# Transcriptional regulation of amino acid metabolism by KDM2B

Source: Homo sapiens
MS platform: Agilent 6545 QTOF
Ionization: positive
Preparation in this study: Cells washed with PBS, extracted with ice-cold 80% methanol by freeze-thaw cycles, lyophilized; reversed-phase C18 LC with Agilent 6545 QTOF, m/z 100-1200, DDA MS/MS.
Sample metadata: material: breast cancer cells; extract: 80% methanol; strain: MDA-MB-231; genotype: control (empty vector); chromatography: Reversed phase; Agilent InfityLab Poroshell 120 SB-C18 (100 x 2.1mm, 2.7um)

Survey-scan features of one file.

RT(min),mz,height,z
17.45,405.2635,3.0e5,1
17.45,263.2362,2.9e5,-
17.45,321.2390,2.5e5,-
17.45,287.2573,1.7e5,-
17.45,319.2836,1.7e5,-
17.46,380.3367,4.6e5,-
17.46,440.2671,2.8e5,-
17.46,417.3350,2.0e5,-
17.46,314.2767,1.7e5,-
17.47,302.2686,2.7e5,-
17.48,283.2623,1.5e6,1
17.48,348.2732,2.5e5,-
17.48,286.2733,2.4e5,-
17.48,131.9611,2.0e5,-
17.48,301.2728,1.7e5,-
17.49,336.3253,1.3e6,1
17.51,414.2987,8.0e5,1
17.51,468.3878,5.4e5,1
17.51,534.4359,4.4e5,1
17.52,389.2674,5.9e5,1
17.52,424.3038,4.5e5,-
17.52,512.4142,4.0e5,1
17.52,452.3358,2.4e5,-
17.53,340.3196,4.4e5,-
17.53,429.4296,1.8e5,-
17.54,496.3391,1.4e6,1
17.54,554.1761,2.9e5,1
17.54,114.0914,1.7e5,-
17.55,343.2622,1.2e6,1
17.55,522.3536,4.5e5,1
17.55,280.2625,4.2e5,-
17.55,414.4115,2.1e5,-
17.56,388.3408,4.9e5,-
17.56,571.5283,3.4e5,-
17.56,416.3722,2.7e5,-
17.58,386.3621,8.2e5,-
17.58,371.3148,7.7e5,1
17.58,593.5979,7.7e5,-
17.58,387.3643,4.0e5,-
17.59,352.3195,1.3e6,1
17.59,368.4238,7.3e5,1
17.59,397.3772,1.9e5,-
17.60,315.2519,2.6e5,-
17.61,122.9746,3.7e5,-
17.63,314.2678,4.2e5,-
17.63,334.2943,3.4e5,-
17.63,344.3154,3.1e5,-
17.63,522.4355,2.2e5,1
17.63,301.2730,1.6e5,-
17.65,316.2840,9.1e5,-
17.66,313.2727,8.4e5,-
17.66,272.2578,6.0e5,1
17.66,255.2309,5.5e5,-
17.66,321.2389,1.9e5,-
17.66,253.2518,1.8e5,-
17.66,377.2285,1.6e5,-
17.67,348.2732,2.5e5,-
17.67,548.4516,2.0e5,1
17.68,251.0462,6.6e5,1
17.68,327.3002,3.0e5,-
17.68,685.4333,1.7e5,-
17.69,408.2298,2.0e5,-
17.70,438.3785,1.0e6,-
17.70,391.2025,1.0e6,-
17.70,436.2602,4.0e5,1
17.70,384.3464,2.6e5,-
17.70,385.3493,2.3e5,-
17.72,492.4036,1.2e6,1
17.72,709.5120,1.1e6,1
17.72,764.5719,6.2e5,1
17.72,750.5555,4.5e5,1
17.72,441.2962,4.2e5,-
17.72,508.4198,3.0e5,-
17.72,520.4359,2.7e5,1
17.72,417.2988,1.9e5,-
17.73,300.2885,4.4e5,1
17.74,122.9746,3.6e5,-
17.74,597.4572,2.5e5,1
17.74,114.0550,1.7e5,-
17.75,736.5428,1.2e6,1
17.75,350.3256,4.8e5,1
17.75,242.2106,4.3e5,-
17.75,586.3975,3.4e5,-
17.75,269.2577,2.0e5,-
17.75,641.4822,1.7e5,1
17.76,702.5345,1.2e6,1
17.76,394.3521,8.1e5,1
17.76,746.5602,4.7e5,1
17.76,468.4580,3.8e5,-
17.76,594.6005,3.5e5,-
17.76,392.2052,2.8e5,-
17.76,430.3886,1.7e5,-
17.77,123.0551,3.5e5,-
17.79,439.3816,3.1e5,-
17.79,381.3836,2.8e5,-
17.80,309.2893,6.4e5,-
17.80,200.1641,5.4e5,-
17.80,258.2784,2.7e5,-
17.80,790.5876,2.0e5,-
17.81,251.2361,4.5e5,1
17.81,346.2940,2.8e5,1
17.81,390.3123,1.9e5,-
17.82,553.4287,2.9e5,-
17.83,348.2731,3.0e5,-
17.83,375.3099,2.7e5,-
17.86,442.4435,1.0e6,1
17.86,130.1588,4.8e5,-
17.87,522.3505,9.4e5,1
17.87,477.2911,6.1e5,-
17.87,550.3818,4.2e5,1
17.87,301.3202,3.3e5,-
17.87,330.2990,2.4e5,-
17.87,297.2785,1.9e5,-
17.87,509.3183,1.8e5,-
17.87,578.4129,1.7e5,-
17.87,561.4945,1.6e5,-
17.88,356.3508,1.2e6,1
17.88,269.2464,2.1e5,-
17.91,299.2571,1.3e6,-
17.91,316.2841,1.0e6,1
17.91,281.2465,5.3e5,-
17.91,300.2886,3.1e5,-
17.91,321.2390,2.1e5,-
17.93,354.3351,5.0e5,1
17.93,344.3153,2.0e5,1
17.94,539.5414,6.9e5,-
17.94,583.5963,6.4e5,-
17.94,509.5035,4.7e5,1
17.94,349.2585,2.9e5,-
17.94,535.3990,1.8e5,2
17.96,353.3410,3.8e5,-
17.96,370.3664,3.5e5,-
17.96,550.6270,2.7e5,1
17.97,371.3691,2.9e5,-
17.97,361.3120,2.1e5,-
17.99,559.4919,1.6e6,1
17.99,582.5914,1.6e6,-
17.99,200.1641,1.5e6,1
17.99,447.3454,1.3e6,1
17.99,331.2473,1.1e6,-
17.99,470.4741,5.7e5,1
17.99,216.1587,4.6e5,-
17.99,403.3518,4.4e5,1
17.99,405.2984,4.0e5,1
17.99,528.4683,2.5e5,-
17.99,862.7521,2.3e5,-
17.99,215.1636,2.2e5,-
17.99,572.5311,2.2e5,1
18.00,810.7897,3.6e5,1
18.00,450.3573,2.0e5,-
18.00,507.4236,1.8e5,-
18.00,469.4618,1.6e5,-
18.01,730.4520,2.1e5,1
18.02,386.3044,5.3e5,-
18.02,400.3772,2.5e5,-
18.04,506.4196,4.9e5,-
18.04,520.3549,4.6e5,1
18.04,436.4328,3.2e5,-
18.04,545.4765,3.2e5,-
18.04,429.4393,2.9e5,-
18.04,600.4125,2.4e5,-
18.04,401.3803,2.4e5,-
18.04,497.2791,1.6e5,-
18.06,475.2968,1.5e6,1
18.06,478.3880,1.2e6,-
18.06,585.5435,1.1e6,1
18.06,536.1637,5.7e5,1
18.06,376.3411,5.6e5,1
18.06,928.8360,3.9e5,-
18.06,548.3852,3.9e5,1
18.06,477.4146,3.7e5,-
18.06,374.3065,3.4e5,-
18.06,707.6029,3.4e5,-
18.06,239.2359,3.3e5,-
18.06,431.2072,3.2e5,-
18.06,324.3247,2.3e5,-
18.06,435.3359,2.2e5,-
18.06,863.7552,1.7e5,-
18.08,425.3796,1.7e5,-
18.09,122.9746,3.6e5,-
18.09,270.2781,1.9e5,-
18.09,914.8203,1.7e5,1
18.10,282.2781,1.1e6,-
18.10,708.5976,4.6e5,1
18.10,571.5282,4.5e5,-
18.10,509.3723,3.7e5,1
18.10,638.5342,3.5e5,-
18.10,587.5476,3.0e5,-
18.11,671.5631,1.0e6,1
18.11,408.3672,5.4e5,-
18.11,706.6000,5.4e5,-
18.11,902.8188,4.7e5,1
18.11,567.5732,4.5e5,-
18.11,409.3853,4.0e5,-
18.12,452.3928,1.0e6,-
18.12,628.1936,2.5e5,1
18.12,269.2464,1.9e5,-
18.14,344.2246,6.0e5,-
18.14,479.3920,4.4e5,-
18.14,286.2729,1.6e5,-
18.15,476.4118,1.2e6,-
18.15,441.4105,4.7e5,-
18.15,504.4438,3.3e5,-
18.15,332.3305,3.2e5,-
18.15,349.2584,3.0e5,-
18.15,205.1614,1.8e5,-
18.16,331.2473,1.1e6,-
18.16,444.4228,1.0e6,1
18.16,628.4983,9.3e5,1
18.16,929.8372,2.7e5,1
18.16,716.5510,2.1e5,-
18.16,904.8213,1.6e5,1
18.17,354.3351,3.4e5,-
18.17,131.9749,1.8e5,-
18.21,527.4660,6.0e5,-
18.21,473.4568,1.6e5,-
18.21,639.5377,1.6e5,-
18.22,638.6548,3.3e5,1
18.22,734.6318,2.5e5,-
18.23,366.3716,1.6e6,-
18.23,610.6245,1.1e6,1
18.23,323.2550,1.7e5,-
18.23,659.4816,1.7e5,2
18.24,86.0968,4.7e5,-
18.24,318.2994,3.4e5,-
18.24,637.4680,2.6e5,2
18.24,615.4547,2.5e5,2
18.25,549.4153,2.5e5,2
18.26,367.3758,4.4e5,-
18.26,571.4277,3.1e5,2
18.26,593.4400,2.6e5,-
18.26,256.2627,2.5e5,-
18.26,453.3963,2.5e5,-
18.26,505.3889,1.6e5,2
18.28,472.4538,4.2e5,-
18.31,403.2493,8.5e5,1
18.32,355.2511,5.9e5,1
18.32,401.2562,3.6e5,1
18.32,371.2230,3.3e5,1
18.32,760.5823,3.3e5,-
18.32,369.2303,2.5e5,-
18.32,414.2504,2.1e5,-
18.32,489.3116,2.0e5,1
18.32,117.1022,1.9e5,-
18.32,632.5617,1.9e5,1
18.32,459.3015,1.8e5,1
18.34,387.2774,3.5e5,-
18.36,297.2784,4.6e5,1
18.36,315.2888,1.9e5,-
18.37,270.2780,3.6e5,-
18.38,328.3205,2.1e5,-
18.38,658.5241,1.7e5,1
18.39,283.2624,1.1e6,1
18.39,300.2884,2.9e5,1
18.43,387.3644,1.6e5,-
18.45,405.2985,2.4e5,-
18.45,408.3674,1.7e5,-
18.48,308.2935,3.5e5,1
18.48,452.3928,2.3e5,-
18.49,278.9692,2.0e5,-
18.50,103.0068,6.3e5,-
18.50,90.0553,2.1e5,-
18.51,588.5553,9.4e5,1
18.51,125.9862,6.5e5,-
18.52,84.9601,9.9e5,-
18.53,120.9792,1.2e6,-
18.53,246.9428,2.1e5,-
18.55,208.0109,3.0e5,-
18.55,209.0326,1.9e5,-
18.56,177.0065,8.5e5,-
18.56,190.0383,2.5e5,-
18.56,294.9419,2.0e5,-
18.57,153.0047,6.0e5,-
18.57,374.3256,3.1e5,1
18.57,201.0058,2.6e5,-
18.58,83.0608,1.7e5,-
18.58,162.0054,1.6e5,-
18.59,213.1845,1.9e5,-
18.61,144.9805,2.5e5,-
18.63,199.0107,6.0e5,-
18.64,138.9831,2.7e5,-
18.66,130.9872,3.9e5,-
18.67,94.0654,2.9e5,-
18.70,168.9799,7.9e5,-
18.70,262.9156,2.1e5,-
18.71,172.9785,9.3e5,-
18.71,121.9872,3.4e5,-
18.75,174.9752,4.9e5,-
18.75,112.9998,1.9e5,-
18.76,136.0614,3.9e5,-
18.86,163.9870,1.5e6,-
18.86,128.9794,2.9e5,-
18.87,131.1541,5.1e5,-
18.88,126.9812,5.4e5,-
18.88,131.9612,3.2e5,-
18.92,171.9787,3.6e5,-
18.92,141.0498,2.7e5,-
18.95,143.1540,3.0e5,-
18.97,139.0542,4.6e5,-
19.02,205.9871,7.1e5,-
19.03,192.0077,8.2e5,-
19.04,98.9844,1.3e6,-
19.04,191.1538,7.8e5,1
19.04,161.9976,2.0e5,-
19.08,100.1123,7.0e5,-
19.10,160.9898,5.9e5,-
19.10,177.1381,5.3e5,-
19.10,145.1696,1.8e5,-
19.11,114.0550,3.0e5,-
19.11,239.9919,1.6e5,-
19.14,592.9403,2.7e5,1
19.19,194.1169,3.9e5,-
19.19,114.0914,2.6e5,-
19.23,123.0551,1.3e6,-
19.26,295.9270,2.4e5,-
19.29,182.0232,1.0e6,-
19.29,153.0335,3.1e5,-
19.30,125.0387,5.8e5,-
19.34,232.1803,6.4e5,-
19.34,86.0968,2.1e5,-
19.47,149.9969,4.2e5,-
19.48,294.9190,7.1e5,-
19.48,309.9059,1.7e5,-
19.48,187.9706,1.7e5,-
19.48,606.9181,1.7e5,-
19.50,119.9867,2.6e5,-
19.51,185.9737,4.2e5,-
19.56,145.9896,2.3e5,-
19.61,205.0028,4.1e5,-
19.61,197.0058,3.3e5,-
19.66,114.0550,2.8e5,-
19.67,194.0072,5.5e5,-
19.69,172.0322,3.8e5,-
19.76,161.9810,6.6e5,-
19.86,168.0075,3.6e5,-
19.87,171.0329,4.1e5,-
19.94,114.0550,2.6e5,-
20.01,308.8982,2.2e5,-
20.15,280.9034,2.2e5,-
20.52,114.0550,2.2e5,-
20.60,179.9912,1.6e5,-
20.90,114.0550,2.5e5,-
20.91,114.0914,2.6e5,-
21.17,184.9850,3.4e5,-
21.31,146.0809,1.7e5,-
21.47,436.4329,2.0e5,-
21.70,114.0914,2.3e5,-
21.84,114.0914,2.2e5,-
21.85,172.9767,1.1e6,-
21.88,128.9506,1.6e5,-
22.93,114.0914,2.5e5,-
23.25,114.0550,2.5e5,-
23.78,136.9892,3.9e5,-
24.25,114.0550,2.2e5,-
24.49,114.0914,2.6e5,-
24.73,178.9633,2.5e5,-
24.88,114.0914,2.5e5,-
24.93,136.9530,3.4e5,-
24.98,136.9892,3.5e5,-
25.22,114.0914,2.4e5,-
25.57,114.0914,2.3e5,-
25.87,136.9528,3.2e5,-
26.04,136.9892,3.7e5,-
27.40,136.9892,3.5e5,-
27.84,149.0117,2.3e5,-
28.27,136.9892,3.2e5,-
28.55,136.9528,2.9e5,-
28.64,136.9892,3.3e5,-
28.65,149.0117,2.2e5,-
28.73,136.9529,3.1e5,-
29.04,149.0118,2.2e5,-
29.32,99.0443,1.8e5,-
29.77,148.9760,1.9e5,-
